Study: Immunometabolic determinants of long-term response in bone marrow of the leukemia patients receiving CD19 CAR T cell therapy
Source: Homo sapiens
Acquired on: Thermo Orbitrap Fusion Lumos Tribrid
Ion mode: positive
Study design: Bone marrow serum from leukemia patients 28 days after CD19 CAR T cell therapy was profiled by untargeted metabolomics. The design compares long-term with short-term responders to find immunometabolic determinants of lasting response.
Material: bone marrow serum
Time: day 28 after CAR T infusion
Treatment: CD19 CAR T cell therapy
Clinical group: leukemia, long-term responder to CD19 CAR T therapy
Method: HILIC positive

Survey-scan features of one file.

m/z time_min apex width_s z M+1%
265.1771 6.36 2.5e6 14 1 14
158.1175 6.43 7.3e6 3 1 9
137.0709 6.43 6.8e6 3 1 8
118.0862 6.44 4.3e6 9 - -
120.0808 6.45 8.4e6 2 - -
171.1127 6.48 1.7e7 5 1 8
167.0895 6.49 9.6e7 5 1 8
166.0864 6.49 8.1e7 5 - -
120.0808 6.49 4.1e7 4 - -
104.0575 6.49 5.9e6 5 1 7
103.0542 6.49 5.2e6 5 - -
188.0706 6.50 4.9e7 3 1 11
121.0840 6.50 4.7e7 2 1 7
205.0971 6.50 4.3e7 3 1 11
118.0651 6.50 5.8e6 3 - -
146.0600 6.50 3.1e6 3 1 8
227.0792 6.51 6.7e6 3 1 12
159.0916 6.51 2.9e6 3 1 10
243.0531 6.51 2.1e6 4 1 11
144.0808 6.51 2.0e6 3 - -
86.0964 6.53 7.7e6 2 - -
121.0841 6.54 2.7e7 3 - -
118.0651 6.54 3.3e6 3 - -
159.1128 6.57 4.6e6 5 1 8
84.0807 6.57 2.3e6 7 1 6
167.1629 6.57 1.8e7 6 1 7
130.0863 6.57 1.2e7 7 1 6
209.0921 6.57 4.9e6 4 1 12
132.1019 6.58 7.8e7 6 1 0
86.0964 6.58 2.2e7 6 1 6
144.1019 6.58 1.2e7 5 1 7
133.1051 6.58 5.6e6 5 1 2
203.0526 6.59 2.8e6 3 1 8
119.0896 6.60 9.4e6 2 - -
218.1387 6.62 4.2e7 3 1 12
118.0887 6.63 3.3e6 7 - -
118.0862 6.66 3.0e8 6 1 5
140.0682 6.66 1.0e7 5 1 6
176.1394 6.66 3.0e6 7 1 8
130.0863 6.67 2.3e6 9 - -
